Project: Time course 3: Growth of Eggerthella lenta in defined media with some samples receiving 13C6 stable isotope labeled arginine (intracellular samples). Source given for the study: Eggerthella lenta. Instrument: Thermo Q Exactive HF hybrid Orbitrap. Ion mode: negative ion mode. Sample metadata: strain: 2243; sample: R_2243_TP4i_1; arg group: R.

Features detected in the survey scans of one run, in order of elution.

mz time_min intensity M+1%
190.879 5.70 1.7e4 -
214.821 5.70 1.2e4 -
130.051 5.72 1.4e5 -
90.988 5.72 6.9e4 -
340.836 5.73 4.7e4 -
192.911 5.73 2.7e4 -
189.866 5.74 1.7e4 -
117.042 5.74 1.2e4 -
91.020 5.75 5.2e4 -
113.008 5.75 2.0e4 -
212.087 5.75 1.3e4 -
90.987 5.78 5.2e4 -
224.114 5.79 2.5e4 -
212.017 5.79 2.3e4 -
167.889 5.79 2.1e4 -
112.963 5.79 2.0e4 -
146.969 5.79 1.8e4 -
97.965 5.79 1.4e4 -
116.929 5.83 1.7e5 -
101.981 5.83 2.8e4 -
253.039 5.83 2.3e4 -
171.066 5.83 1.6e4 -
343.894 5.83 1.4e4 -
94.981 5.84 1.4e5 -
189.854 5.87 1.8e4 -
160.879 5.87 1.7e4 -
187.853 5.87 1.6e4 -
179.959 5.87 1.4e4 -
241.085 5.88 7.9e4 -
240.911 5.88 6.8e4 -
91.019 5.89 5.4e4 12
146.998 5.89 1.4e4 -
162.876 5.89 1.4e4 -
272.089 5.91 1.3e4 -
119.017 5.96 2.3e4 -
129.976 5.97 6.8e4 -
223.145 5.97 1.3e4 -
130.051 5.98 1.2e5 -
68.996 6.00 1.2e5 -
140.986 6.00 6.9e4 -
112.964 6.00 2.0e4 -
200.023 6.00 1.4e4 -
62.985 6.00 1.2e4 -
61.979 6.01 4.0e4 -
212.130 6.01 1.7e4 -
191.928 6.01 1.6e4 -
189.904 6.01 1.3e4 -
146.969 6.02 1.5e4 -
113.008 6.03 1.9e4 -
190.978 6.03 1.5e4 -
111.020 6.05 1.4e5 5
148.970 6.05 1.4e4 -
177.903 6.05 1.3e4 -
162.843 6.05 1.3e4 -
118.051 6.06 1.3e5 -
165.023 6.06 9.2e4 -
140.986 6.06 6.9e4 -
90.988 6.06 5.5e4 -
162.801 6.06 2.0e4 -
190.882 6.06 1.4e4 -
100.905 6.06 1.3e4 -
116.996 6.06 1.3e4 -
235.145 6.07 2.6e4 -
165.075 6.07 1.2e4 -
146.972 6.10 1.3e4 -
170.997 6.15 6.7e4 -
90.987 6.15 4.4e4 -
116.072 6.16 1.1e5 -
209.130 6.17 5.2e4 -
174.956 6.17 2.2e4 -
189.866 6.17 1.3e4 -
124.984 6.19 1.2e5 -
267.074 6.19 9.2e4 -
330.070 6.19 1.7e4 -
184.032 6.20 3.1e4 -
230.882 6.21 1.2e4 -
124.984 6.22 7.5e4 -
91.020 6.22 4.6e4 14
148.044 6.24 3.4e4 -
131.091 6.24 1.7e4 -
116.929 6.25 1.5e5 -
129.976 6.25 7.8e4 -
264.947 6.25 2.5e4 -
187.816 6.26 3.1e4 -
173.004 6.26 3.0e4 -
160.806 6.26 2.5e4 -
162.803 6.26 2.3e4 -
189.812 6.26 2.1e4 -
189.908 6.26 1.7e4 -
130.051 6.28 1.3e5 -
102.020 6.28 1.1e5 -
165.023 6.28 8.6e4 -
160.881 6.28 2.4e4 -
162.879 6.28 2.4e4 -
113.008 6.28 1.8e4 -
190.977 6.29 1.3e4 -
472.834 6.31 1.8e4 -
146.999 6.31 1.4e4 -
162.846 6.31 1.4e4 -
316.875 6.32 2.3e4 -
216.883 6.32 1.5e4 -
134.895 6.32 1.4e4 -
248.887 6.36 3.3e4 -
398.795 6.36 2.4e4 -
142.982 6.36 2.2e4 -
189.866 6.36 2.0e4 -
160.850 6.36 1.4e4 -
124.886 6.36 1.3e4 -
258.916 6.37 9.5e4 -
208.935 6.37 1.6e4 -
140.986 6.39 6.4e4 -
180.973 6.39 1.7e4 -
387.843 6.39 1.6e4 -
235.954 6.39 1.3e4 -
91.000 6.40 2.1e4 -
100.905 6.40 1.3e4 -
272.883 6.40 1.3e4 -
90.988 6.41 5.5e4 -
254.125 6.44 3.2e4 -
146.969 6.44 1.7e4 -
208.119 6.44 1.4e4 -
102.957 6.46 4.7e4 -
91.020 6.46 4.4e4 -
187.911 6.46 3.1e4 -
385.874 6.46 2.5e4 -
112.964 6.46 1.8e4 -
394.891 6.46 1.7e4 -
175.001 6.46 1.3e4 -
132.841 6.46 1.3e4 -
130.051 6.47 1.2e5 -
326.904 6.47 4.7e4 -
330.807 6.47 2.7e4 -
189.908 6.47 2.4e4 -
172.958 6.47 2.1e4 -
113.009 6.47 1.5e4 -
132.897 6.47 1.3e4 -
248.961 6.49 1.2e4 -
136.910 6.50 9.5e4 -
182.897 6.50 6.7e4 -
187.857 6.50 6.3e4 -
91.006 6.50 3.3e4 -
189.809 6.50 2.7e4 -
159.086 6.50 2.2e4 -
104.954 6.50 2.0e4 -
462.806 6.50 1.4e4 -
168.836 6.50 1.2e4 -
408.824 6.51 5.2e4 -
92.920 6.51 3.0e4 -
187.851 6.51 2.4e4 -
327.859 6.51 2.2e4 -
100.905 6.51 1.4e4 -
335.891 6.52 7.6e4 -
243.899 6.52 4.5e4 -
186.865 6.52 2.2e4 -
187.872 6.52 1.9e4 -
168.876 6.52 1.9e4 -
164.957 6.52 1.7e4 -
358.847 6.52 1.5e4 -
323.901 6.52 1.5e4 -
140.986 6.54 6.0e4 -
138.860 6.54 4.4e4 -
122.976 6.54 2.3e4 -
130.875 6.54 1.8e4 -
168.981 6.54 1.7e4 -
209.919 6.54 1.2e4 -
91.007 6.55 2.0e4 -
126.881 6.56 1.9e5 -
128.878 6.56 1.0e5 -
88.040 6.56 2.4e4 -
357.881 6.57 5.8e4 -
169.834 6.57 4.1e4 -
279.857 6.57 2.4e4 -
98.025 6.58 1.1e5 -
119.947 6.58 1.1e5 -
164.875 6.58 4.5e4 -
121.944 6.58 3.2e4 -
207.051 6.58 1.7e4 -
221.903 6.59 1.2e5 -
159.845 6.59 9.5e4 -
96.922 6.59 7.4e4 -
223.900 6.59 4.0e4 -
160.879 6.61 1.3e5 -
118.051 6.62 1.8e5 -
263.890 6.62 1.7e5 -
63.956 6.62 1.3e5 -
64.455 6.62 1.2e5 -
160.803 6.62 1.0e5 -
70.946 6.62 8.0e4 -
140.986 6.62 7.7e4 -
222.850 6.62 7.4e4 -
104.035 6.62 6.5e4 -
140.976 6.62 5.8e4 -
197.027 6.62 5.5e4 -
198.594 6.62 5.2e4 -
196.585 6.62 4.6e4 -
131.071 6.62 4.1e4 -
159.861 6.62 3.4e4 -
192.067 6.64 1.8e5 -
82.972 6.64 1.7e5 -
283.817 6.64 1.6e5 -
199.794 6.64 1.5e5 -
285.814 6.64 1.4e5 -
215.877 6.64 1.1e5 -
162.800 6.64 9.9e4 -
64.456 6.64 9.0e4 -
63.957 6.64 8.9e4 -
223.840 6.64 7.4e4 -
191.817 6.64 7.3e4 -
142.973 6.64 7.2e4 -
254.827 6.64 6.1e4 -
184.877 6.64 5.6e4 -
220.846 6.64 4.7e4 -
64.955 6.64 4.6e4 -
64.955 6.64 4.3e4 -
217.850 6.64 3.1e4 -
118.436 6.64 2.4e4 -
234.851 6.65 1.7e5 -
301.863 6.65 1.4e5 -
220.853 6.65 1.1e5 -
72.943 6.65 6.4e4 -
287.811 6.65 5.7e4 -
134.898 6.65 5.2e4 -
166.866 6.65 3.5e4 -
104.911 6.65 3.4e4 -
132.946 6.66 1.2e5 -
158.863 6.66 7.9e4 -
199.788 6.66 4.2e4 -
75.800 6.66 2.3e4 -
170.848 6.66 1.6e5 -
177.837 6.66 1.3e5 -
178.834 6.66 9.4e4 -
129.019 6.66 6.4e4 -
134.943 6.66 4.8e4 -
109.029 6.66 3.1e4 -
199.823 6.67 5.3e4 -
302.378 6.67 3.8e4 -
166.836 6.68 1.7e5 -
197.794 6.68 1.4e5 -
195.797 6.68 1.3e5 -
197.825 6.68 1.2e5 -
129.056 6.68 1.1e5 -
195.828 6.68 1.0e5 -
161.903 6.68 8.0e4 -
96.922 6.68 6.1e4 -
133.067 6.68 4.5e4 -
99.009 6.68 4.5e4 -
88.004 6.68 3.8e4 -
195.858 6.70 2.0e5 -
152.884 6.70 3.5e4 -
193.766 6.70 2.7e4 -
417.644 6.71 1.7e5 -
89.025 6.71 1.7e5 -
202.803 6.71 1.5e5 -
199.816 6.71 1.5e5 -
208.837 6.71 1.2e5 -
206.840 6.71 1.1e5 -
120.908 6.71 7.5e4 -
168.832 6.71 7.4e4 -
161.914 6.71 6.3e4 -
117.039 6.71 4.8e4 -
153.905 6.71 3.8e4 -
201.858 6.71 3.5e4 -
184.007 6.71 3.4e4 -
167.841 6.71 3.0e4 -
165.844 6.72 1.5e5 -
440.661 6.72 1.0e5 -
183.835 6.72 6.7e4 -
198.594 6.72 6.1e4 -
119.947 6.72 5.0e4 -
195.042 6.72 4.6e4 -
473.707 6.72 4.0e4 -
116.952 6.72 3.9e4 -
123.878 6.72 3.9e4 -
177.845 6.72 3.7e4 -
196.895 6.72 3.7e4 -
159.855 6.72 3.4e4 -
189.862 6.72 3.4e4 -
214.860 6.72 3.3e4 -
117.042 6.72 2.1e4 -
179.840 6.73 2.0e5 -
409.656 6.73 1.9e5 -
130.051 6.73 1.8e5 -
98.025 6.73 1.1e5 -
129.039 6.73 7.1e4 -
118.927 6.73 6.8e4 -
126.881 6.73 4.5e4 -
272.768 6.73 3.8e4 -
116.905 6.73 3.8e4 -
419.642 6.73 3.2e4 -
128.878 6.73 2.9e4 -
148.044 6.73 2.7e4 -
142.051 6.74 1.9e5 9
437.688 6.74 1.5e5 -
438.664 6.74 1.3e5 -
445.676 6.74 1.1e5 -
138.882 6.74 1.0e5 -
174.887 6.74 8.8e4 -
213.874 6.74 6.5e4 -
442.658 6.74 6.3e4 -
140.879 6.74 6.3e4 -
166.895 6.74 5.6e4 -
253.794 6.74 5.5e4 -
465.719 6.74 5.2e4 -
129.867 6.74 5.2e4 -
208.825 6.74 4.6e4 -
255.792 6.74 4.0e4 -
135.902 6.74 3.4e4 -
186.866 6.74 3.2e4 -
246.799 6.74 2.5e4 -
180.877 6.74 2.4e4 -
137.024 6.74 2.2e4 -
467.716 6.75 1.1e5 -
187.861 6.75 5.5e4 -
281.765 6.75 4.9e4 -
116.951 6.75 3.8e4 -
434.580 6.75 2.7e4 -
122.905 6.75 2.4e4 -
222.842 6.75 2.3e4 -
279.767 6.76 1.5e5 -
277.770 6.76 1.5e5 -
121.905 6.76 1.4e5 -
317.830 6.76 1.4e5 -
200.859 6.76 1.0e5 -
167.837 6.76 9.4e4 -
241.794 6.76 6.6e4 -
219.863 6.76 6.5e4 -
234.820 6.76 6.1e4 -
243.790 6.76 5.2e4 -
269.845 6.76 5.0e4 -
244.850 6.76 4.6e4 -
222.830 6.76 3.1e4 -
102.949 6.76 3.0e4 -
233.931 6.76 2.3e4 -
301.863 6.77 1.6e5 -
129.936 6.77 1.5e5 -
114.934 6.77 1.1e5 -
164.898 6.77 1.1e5 -
108.902 6.77 1.1e5 -
192.900 6.77 9.0e4 -
215.877 6.77 8.0e4 -
110.899 6.77 7.6e4 -
225.898 6.77 6.0e4 -
214.880 6.77 5.0e4 -
160.936 6.77 3.8e4 -
175.925 6.77 2.3e4 -
94.981 6.77 2.2e4 -
68.014 6.77 2.0e4 -
97.931 6.77 1.9e4 -
132.900 6.79 1.8e5 -
203.083 6.79 1.3e5 -
194.906 6.79 1.2e5 -
187.942 6.79 1.1e5 -
174.926 6.79 8.7e4 -
68.996 6.79 7.4e4 -
165.022 6.79 4.3e4 -
105.989 6.79 3.4e4 -
171.932 6.79 3.1e4 -
83.931 6.79 2.6e4 -
263.997 6.80 9.9e4 -
371.005 6.80 6.8e4 -
286.854 6.80 5.8e4 -
370.815 6.80 4.1e4 -
288.851 6.81 1.8e4 -
141.031 6.81 1.6e4 -
583.879 6.81 1.6e4 -
540.736 6.81 1.4e4 -
248.033 6.82 7.0e4 -
415.956 6.82 2.7e4 -
91.008 6.82 2.2e4 -
147.045 6.82 1.7e4 -
331.995 6.82 1.5e4 -
212.133 6.82 1.3e4 -
123.009 6.82 1.3e4 -
132.924 6.83 1.1e5 -
128.985 6.83 1.1e5 -
202.929 6.83 1.0e5 -
378.204 6.83 4.7e4 -
129.373 6.83 2.7e4 -
156.012 6.83 1.5e4 -
158.939 6.84 2.3e4 -
884.614 6.85 3.7e4 79
843.632 6.85 2.5e4 74
384.840 6.85 2.1e4 -
468.802 6.85 1.5e4 -
548.767 6.87 2.0e5 7
632.729 6.87 1.1e5 14
800.652 6.87 6.2e4 60
718.689 6.87 4.7e4 18
130.930 6.87 3.9e4 -
128.548 6.87 2.9e4 -
132.962 6.87 2.8e4 -
758.671 6.87 2.5e4 -
300.878 6.87 2.4e4 -
84.970 6.87 2.4e4 -
842.632 6.87 2.1e4 -
552.764 6.87 1.8e4 -
233.155 6.87 1.5e4 -
74.221 6.87 1.2e4 -
130.051 6.88 1.6e5 -
121.029 6.88 3.2e4 -
